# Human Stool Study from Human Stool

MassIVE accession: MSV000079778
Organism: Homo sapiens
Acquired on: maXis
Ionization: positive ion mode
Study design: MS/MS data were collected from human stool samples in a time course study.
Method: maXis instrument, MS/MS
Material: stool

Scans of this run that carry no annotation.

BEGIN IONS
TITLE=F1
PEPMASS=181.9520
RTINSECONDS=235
96.9732 11
97.9693 100
99.9364 15
100.9325 17
113.9661 15
114.9671 10
116.9727 11
118.9445 24
125.9708 11
126.9717 19
141.9601 34
158.0264 12
159.9672 19
170.9048 13
END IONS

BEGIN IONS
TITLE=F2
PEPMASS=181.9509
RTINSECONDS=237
58.0489 12
97.9323 14
97.9698 100
100.9318 19
101.9498 12
102.9521 12
108.9587 13
113.9646 40
116.9814 13
117.9530 17
126.9681 18
132.9863 12
141.9577 31
178.9304 12
END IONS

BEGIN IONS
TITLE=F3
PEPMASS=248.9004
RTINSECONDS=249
113.9634 16
115.9604 100
124.0873 22
131.9745 13
133.9720 23
151.9394 9
177.9799 9
191.8740 9
200.8818 9
201.9368 9
203.9320 9
215.9156 9
226.9506 8
232.1122 9
END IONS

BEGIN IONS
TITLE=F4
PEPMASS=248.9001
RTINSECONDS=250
100.9911 8
111.9683 9
113.9653 32
115.9597 100
115.9821 8
120.9707 7
124.0887 17
131.9775 11
133.9723 48
146.9075 8
165.1184 8
183.9238 8
185.1064 8
188.9119 8
END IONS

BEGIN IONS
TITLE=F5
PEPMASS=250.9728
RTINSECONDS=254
113.9643 19
115.9598 100
116.9612 11
131.9735 14
132.9038 14
133.9703 40
149.9055 9
151.8682 8
151.9858 9
156.8950 7
167.9160 11
192.9062 8
203.9453 7
249.1389 9
END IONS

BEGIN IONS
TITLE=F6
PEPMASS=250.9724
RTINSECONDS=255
97.9932 15
113.9684 13
115.9595 100
117.0759 10
133.9701 58
150.9362 13
151.9786 9
155.9864 9
164.9955 9
177.9154 17
190.9057 9
192.9076 16
192.9297 9
218.9194 9
END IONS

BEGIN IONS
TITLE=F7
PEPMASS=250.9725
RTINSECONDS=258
97.9651 6
97.9925 13
113.9657 10
114.9640 10
115.9602 100
116.9626 8
133.9706 28
137.0095 6
167.9168 6
172.8621 6
173.0582 6
196.1182 6
209.9464 8
210.9412 13
END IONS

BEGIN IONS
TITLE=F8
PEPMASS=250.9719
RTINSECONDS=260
97.9938 11
113.9626 22
115.9607 100
132.9084 10
133.9703 47
134.9742 14
152.1133 9
152.9434 14
165.0723 9
168.9236 12
177.9081 14
184.8980 9
185.9281 20
244.8343 9
END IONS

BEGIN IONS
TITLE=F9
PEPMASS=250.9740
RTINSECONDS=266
97.9901 13
99.9903 19
113.9635 28
115.9603 100
115.9986 12
133.9682 19
138.9637 9
152.9491 13
167.9378 9
168.9305 9
177.9055 10
185.9313 11
188.9746 8
229.9970 11
END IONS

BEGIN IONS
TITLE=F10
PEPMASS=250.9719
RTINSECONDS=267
101.9501 8
105.1030 9
115.9606 100
116.9706 8
133.9721 25
149.9053 8
150.9241 8
150.9625 9
167.9163 18
177.9154 8
191.1888 9
200.9436 9
201.8716 12
206.9329 9
END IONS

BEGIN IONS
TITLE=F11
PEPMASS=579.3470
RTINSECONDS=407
121.1058 13
161.1295 13
209.0881 11
242.1413 13
264.2673 20
277.1753 11
297.2771 14
298.7939 12
301.1345 21
327.2270 15
328.2303 12
329.1096 12
576.4153 13
579.3461 100
END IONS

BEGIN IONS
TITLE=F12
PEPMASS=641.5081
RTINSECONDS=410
109.0662 10
229.1499 11
236.2512 10
247.2405 15
315.1940 14
327.2283 14
338.2888 10
339.2872 18
345.2339 15
351.2438 12
361.2346 10
379.9324 10
428.9883 9
641.5112 100
END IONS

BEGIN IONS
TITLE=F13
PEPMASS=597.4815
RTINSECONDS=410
141.1250 10
142.9358 9
151.0751 9
239.1011 9
267.2583 10
271.2178 10
301.2156 19
303.1423 9
311.2940 11
319.2625 12
327.2377 13
351.2484 11
595.3767 10
597.4804 100
END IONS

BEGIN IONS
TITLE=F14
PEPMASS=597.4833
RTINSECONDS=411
144.0681 11
151.1385 13
159.1096 11
175.1424 11
295.2021 12
301.2130 22
301.2588 11
308.9422 12
330.3365 11
331.3417 11
358.6576 12
361.1351 12
595.5122 12
597.4824 100
END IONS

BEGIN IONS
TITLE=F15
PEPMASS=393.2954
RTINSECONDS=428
142.9994 26
149.0232 100
158.9954 50
170.9943 44
173.0100 63
174.9901 81
184.9851 61
185.0091 26
189.0073 36
199.0019 38
199.0223 31
209.0815 30
313.1702 27
331.1783 24
END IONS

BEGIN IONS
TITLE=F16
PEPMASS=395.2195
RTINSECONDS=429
143.0004 41
145.0136 36
158.9944 92
167.0352 47
170.9944 100
173.0103 85
174.9902 97
177.0008 38
184.9867 55
185.0092 45
187.0253 47
189.0057 97
199.0016 49
331.1766 47
END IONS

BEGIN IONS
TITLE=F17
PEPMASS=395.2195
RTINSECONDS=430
98.9625 32
158.9946 65
160.9895 32
170.9933 48
173.0097 71
174.9880 100
181.0508 40
184.9861 50
185.0086 63
189.0031 73
191.0004 43
199.0015 48
199.0271 37
201.0181 32
END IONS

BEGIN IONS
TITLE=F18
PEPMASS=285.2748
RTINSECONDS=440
115.9634 100
117.9592 38
192.8713 90
194.8704 29
202.8684 50
204.8606 27
210.8834 44
212.8761 42
215.8867 44
217.8817 25
220.8651 56
228.8913 61
230.8794 33
233.8968 61
END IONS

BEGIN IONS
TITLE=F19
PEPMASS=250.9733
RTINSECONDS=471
115.8918 11
115.9609 100
116.9615 26
117.9594 29
131.9774 11
133.9727 45
163.0533 11
166.9342 11
167.9167 24
169.9758 13
176.9418 11
185.9278 14
189.8609 11
193.9694 11
END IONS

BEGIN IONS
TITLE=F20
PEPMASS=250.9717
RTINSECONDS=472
97.9890 13
113.9649 12
114.9635 10
115.9604 100
116.9589 8
117.9606 14
118.9761 8
131.9715 14
133.9716 26
137.9671 12
159.9737 9
178.9168 8
227.9543 8
240.0891 8
END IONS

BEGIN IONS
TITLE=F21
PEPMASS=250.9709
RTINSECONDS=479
113.9629 15
115.9599 100
116.9591 13
133.9706 34
136.9768 7
150.9339 9
167.9174 14
178.9170 11
180.9033 9
190.8696 9
214.8826 8
218.9578 7
220.8708 9
226.9593 7
END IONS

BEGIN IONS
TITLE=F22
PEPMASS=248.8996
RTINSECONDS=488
97.9698 8
113.9638 18
115.9595 100
128.8739 8
131.9765 12
133.0415 8
133.9704 43
145.8950 8
145.9358 8
148.0880 11
174.8980 14
203.9445 15
208.9798 10
211.9558 9
END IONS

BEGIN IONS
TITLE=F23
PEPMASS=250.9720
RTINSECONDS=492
111.9713 6
113.9653 11
114.9609 6
115.9603 100
116.9618 10
117.9568 8
127.8722 6
133.9716 29
149.9054 8
160.9283 6
167.9164 11
168.9209 5
188.9678 5
211.9877 5
END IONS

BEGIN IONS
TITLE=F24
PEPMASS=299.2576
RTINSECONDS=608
91.0606 66
95.0836 73
105.0746 49
115.0525 51
135.1136 100
142.9972 51
150.9414 59
163.0941 56
170.1160 53
173.8698 52
244.2036 53
262.9227 54
281.1819 52
284.3540 58
END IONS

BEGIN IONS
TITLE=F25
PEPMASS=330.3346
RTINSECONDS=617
95.0893 12
106.0866 31
121.0996 11
147.1219 11
171.0738 11
185.1306 14
195.8342 11
234.8610 12
286.3158 13
287.3144 11
289.1435 11
312.3244 26
313.1855 11
330.3373 100
END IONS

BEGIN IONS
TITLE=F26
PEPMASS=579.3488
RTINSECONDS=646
169.9837 8
172.1493 7
222.1431 8
233.1642 8
247.2410 14
254.2890 8
265.2516 11
265.2774 13
301.1396 12
305.2200 9
327.2276 8
335.0732 7
341.3571 8
579.3505 100
END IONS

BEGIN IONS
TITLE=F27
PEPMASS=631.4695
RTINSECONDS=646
181.9637 6
264.2748 6
265.2483 6
268.0723 5
326.2152 10
327.2285 100
328.2307 34
329.2392 10
341.1808 6
348.2631 9
420.9217 6
503.1443 7
593.3898 6
629.5530 10
END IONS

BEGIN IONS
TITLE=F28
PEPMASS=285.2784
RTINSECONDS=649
95.0885 60
135.0766 57
135.1163 58
137.1026 66
143.0822 60
145.1055 55
159.0779 100
161.0973 59
163.1138 74
201.0557 59
203.1448 57
215.8860 63
233.9034 63
283.2063 85
END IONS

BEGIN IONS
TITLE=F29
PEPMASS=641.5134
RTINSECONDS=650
157.0163 12
256.2582 11
283.2590 14
297.1482 13
315.1901 13
321.2434 13
322.0490 11
327.2386 16
332.0566 11
341.2039 11
343.2168 12
351.2471 24
358.2907 13
641.5114 100
END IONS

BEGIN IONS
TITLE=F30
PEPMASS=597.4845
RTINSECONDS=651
98.1077 13
229.1721 12
252.2647 15
290.2231 13
305.2451 12
317.2019 13
327.2436 17
345.2282 14
371.2244 12
387.7149 12
428.9739 12
536.0541 14
580.5516 14
597.4836 100
END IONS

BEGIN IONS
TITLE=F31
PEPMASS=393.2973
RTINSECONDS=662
131.0029 14
148.9673 11
149.0235 100
160.9983 14
173.0114 12
174.9878 19
184.0724 28
189.0049 34
199.0203 26
206.1144 11
216.8160 12
331.1754 13
355.1855 11
357.3052 11
END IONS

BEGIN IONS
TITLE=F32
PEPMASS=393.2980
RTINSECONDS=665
126.9698 27
143.0213 21
145.0163 20
149.0230 100
167.0339 25
170.9927 30
173.0084 23
174.9904 23
184.0706 28
184.9850 30
189.0073 20
199.0262 20
331.1709 17
393.2946 21
END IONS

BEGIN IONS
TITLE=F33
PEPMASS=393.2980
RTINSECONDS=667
130.9988 37
149.0240 100
153.0204 24
157.0141 24
170.9937 52
173.0110 61
174.9898 92
177.0036 31
181.0496 26
184.9856 29
185.0090 37
189.0050 59
199.0009 29
331.1723 40
END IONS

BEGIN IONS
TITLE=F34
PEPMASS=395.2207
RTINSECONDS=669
130.9998 29
158.9943 52
167.0359 32
170.9953 60
172.9896 33
173.0123 100
174.9904 85
184.9849 40
185.0106 43
187.0282 42
189.0056 56
199.0010 30
313.1646 52
331.1800 36
END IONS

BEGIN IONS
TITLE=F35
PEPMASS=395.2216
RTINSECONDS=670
116.9741 28
131.0007 28
158.9951 57
167.0375 33
170.9952 48
173.0094 56
174.9900 100
184.9854 57
185.0092 52
189.0046 92
191.0027 27
199.0283 41
313.1696 28
331.1777 35
END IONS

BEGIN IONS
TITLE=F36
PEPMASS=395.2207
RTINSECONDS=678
131.0021 32
140.0021 35
145.0168 41
153.0177 32
158.9954 64
170.9954 32
173.0106 84
174.9904 100
176.9846 33
185.0125 34
187.0264 36
189.0036 61
313.1677 41
331.1773 31
END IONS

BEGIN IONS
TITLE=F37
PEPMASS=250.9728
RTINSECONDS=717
113.9620 14
114.9519 7
114.9663 10
115.9603 100
116.9613 8
131.9758 7
132.9018 6
132.9981 6
133.9700 22
137.9653 6
152.9494 7
155.9274 6
172.9538 6
228.9376 6
END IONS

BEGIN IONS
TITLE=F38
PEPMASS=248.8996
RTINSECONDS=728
97.9718 8
113.9650 22
115.9598 100
116.9772 9
123.8848 8
124.0868 13
124.9979 8
133.9704 31
144.9003 7
154.0687 8
192.9852 7
203.9402 14
208.8879 9
219.9447 7
END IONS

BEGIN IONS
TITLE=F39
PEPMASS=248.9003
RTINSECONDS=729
56.9787 7
86.9244 8
113.9444 7
113.9641 13
115.9605 100
116.9621 8
133.9702 69
149.9030 9
150.9342 8
167.9175 8
184.1099 7
189.9160 9
193.1207 8
204.8853 7
END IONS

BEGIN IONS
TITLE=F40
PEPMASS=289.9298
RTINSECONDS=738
72.0040 15
107.0871 18
113.9627 28
115.9600 100
133.9724 42
153.9257 13
172.8614 23
186.9031 13
190.8740 15
204.9109 13
210.9240 22
222.0485 15
226.8938 22
237.9130 14
END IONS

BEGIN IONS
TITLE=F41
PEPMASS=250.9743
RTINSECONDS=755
98.9885 11
99.9908 17
115.9604 100
117.9983 18
133.9710 27
137.9626 12
169.9784 12
170.9563 14
175.9173 11
178.9623 13
180.9183 11
188.9785 12
190.9333 11
211.0854 13
END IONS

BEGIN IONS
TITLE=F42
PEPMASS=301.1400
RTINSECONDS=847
59.9005 56
100.9712 58
106.0871 71
124.9935 55
140.1121 53
141.0170 79
146.0656 53
157.1010 53
171.1208 53
183.1196 62
202.9749 54
225.8859 56
258.2831 60
284.2968 100
END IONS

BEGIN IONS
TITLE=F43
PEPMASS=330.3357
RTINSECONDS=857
95.1011 10
110.0572 11
123.1141 10
148.9385 10
163.1451 12
175.9811 11
212.1066 12
247.0357 11
257.1886 10
268.2584 18
304.8665 13
313.3162 12
315.8372 11
330.3355 100
END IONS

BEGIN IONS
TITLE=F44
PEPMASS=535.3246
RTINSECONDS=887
112.0872 7
144.0572 8
201.1612 7
219.0085 6
294.9837 10
310.2663 8
360.2657 7
375.0685 7
419.0082 7
441.1930 7
459.0820 8
490.3953 7
532.3831 8
535.3251 100
END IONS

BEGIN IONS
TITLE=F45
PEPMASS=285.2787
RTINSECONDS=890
107.0849 71
115.9630 94
135.0869 95
149.1315 72
173.1311 95
175.1095 76
178.1687 80
192.8779 89
197.1323 72
212.8776 79
215.1370 81
215.8915 68
238.8751 100
269.2252 75
END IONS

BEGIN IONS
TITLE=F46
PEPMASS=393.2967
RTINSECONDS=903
140.9818 18
149.0230 100
158.9937 29
167.0365 23
170.9940 19
171.9932 14
173.0349 14
174.9890 35
177.0019 14
184.0730 15
184.9854 27
185.0136 23
199.0282 21
261.1019 16
END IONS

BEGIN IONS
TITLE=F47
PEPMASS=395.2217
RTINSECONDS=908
156.9790 43
158.9957 100
170.9950 66
173.0092 77
174.9908 92
176.9853 60
184.9872 50
185.0101 57
187.0079 41
189.0051 59
191.0203 36
199.0021 37
199.0212 53
331.1782 55
END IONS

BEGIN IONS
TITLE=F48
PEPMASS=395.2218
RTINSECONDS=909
131.0031 40
156.9822 40
158.9956 75
167.0349 48
170.9961 70
173.0105 63
174.9908 100
177.0050 54
184.9850 75
185.0112 42
187.0241 35
189.0052 81
203.0199 35
313.1654 71
END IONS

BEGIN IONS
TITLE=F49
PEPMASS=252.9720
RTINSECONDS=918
115.8450 13
115.9643 70
117.9598 100
118.9612 20
121.0977 14
131.0385 13
131.0840 13
156.9895 15
164.0323 16
185.8809 15
193.8923 15
200.8708 13
208.8829 13
210.8867 15
END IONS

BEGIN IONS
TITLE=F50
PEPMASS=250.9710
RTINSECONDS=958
113.9659 16
114.9641 8
115.9600 100
116.9617 9
117.9576 11
133.9701 51
141.9059 8
165.0674 7
178.9112 8
203.9420 10
207.8846 7
209.9494 8
211.9298 7
224.8832 8
END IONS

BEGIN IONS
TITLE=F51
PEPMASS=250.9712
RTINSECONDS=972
113.9654 16
115.9602 100
116.9635 9
117.9596 11
122.9948 6
123.9401 7
125.8683 6
126.9679 7
133.9689 35
156.8930 8
185.9276 11
186.9200 6
204.9370 6
209.9538 11
END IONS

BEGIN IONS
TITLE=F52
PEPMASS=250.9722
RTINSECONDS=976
86.8688 8
97.9912 17
99.9869 14
115.9602 100
117.9591 14
126.0447 9
133.9707 47
134.9778 13
154.9335 10
160.9057 8
175.9176 8
188.0278 10
190.9336 10
203.9134 8
END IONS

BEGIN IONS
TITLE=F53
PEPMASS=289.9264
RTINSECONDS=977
113.9638 10
115.9594 100
133.9701 17
134.0025 12
136.9760 12
151.9766 13
174.8957 12
189.8940 13
190.8726 17
200.8594 17
201.8832 13
204.9735 11
208.8835 13
213.9254 11
END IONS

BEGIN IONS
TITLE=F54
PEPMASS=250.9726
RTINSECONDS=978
88.9564 7
95.9054 7
98.9108 6
113.9649 13
115.9610 100
117.9596 14
133.9706 21
137.9702 7
166.9209 7
168.9285 10
169.9505 7
190.8790 7
203.9379 8
206.9736 7
END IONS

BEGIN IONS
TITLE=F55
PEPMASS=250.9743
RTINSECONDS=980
113.9698 16
113.9892 14
115.9602 100
116.9628 13
117.9633 14
133.9687 49
134.9732 15
151.9823 14
152.9482 14
162.7951 13
167.9138 19
185.9327 20
203.9384 16
226.9521 13
END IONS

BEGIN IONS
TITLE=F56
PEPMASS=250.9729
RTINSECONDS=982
53.0084 9
97.9923 14
98.9925 10
99.9887 13
113.9618 11
115.9596 100
133.9702 52
156.9813 12
165.0137 9
167.9137 9
168.9203 13
178.9144 9
185.9239 8
211.9471 9
END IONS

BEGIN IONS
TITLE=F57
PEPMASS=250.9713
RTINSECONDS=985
97.9927 15
112.1164 13
115.9603 100
124.8980 11
133.9707 42
139.0506 11
144.9386 13
151.9785 20
153.2014 10
167.9174 17
177.8580 11
185.9260 16
203.9360 17
227.9582 11
END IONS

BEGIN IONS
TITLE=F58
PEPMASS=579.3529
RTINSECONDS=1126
93.0710 12
149.1473 11
241.0954 11
256.8924 11
260.8292 11
301.1338 18
311.2968 10
321.2369 15
340.3012 10
405.1043 11
444.0787 10
538.1742 11
577.4179 11
579.3493 100
END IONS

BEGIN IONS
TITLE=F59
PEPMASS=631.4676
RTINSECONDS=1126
144.0763 7
201.2290 7
202.1351 7
251.9148 7
258.8331 7
262.1857 9
317.0574 7
324.3153 7
327.2287 100
328.2307 52
333.2029 8
337.1586 7
346.1750 8
423.0667 7
END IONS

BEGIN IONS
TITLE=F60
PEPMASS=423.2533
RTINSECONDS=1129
158.9957 44
170.9962 100
173.0121 41
174.9899 54
184.9874 42
185.0084 48
189.0096 70
191.0022 36
195.0678 36
199.0030 31
199.0255 54
201.0000 30
341.2002 29
359.2091 31
END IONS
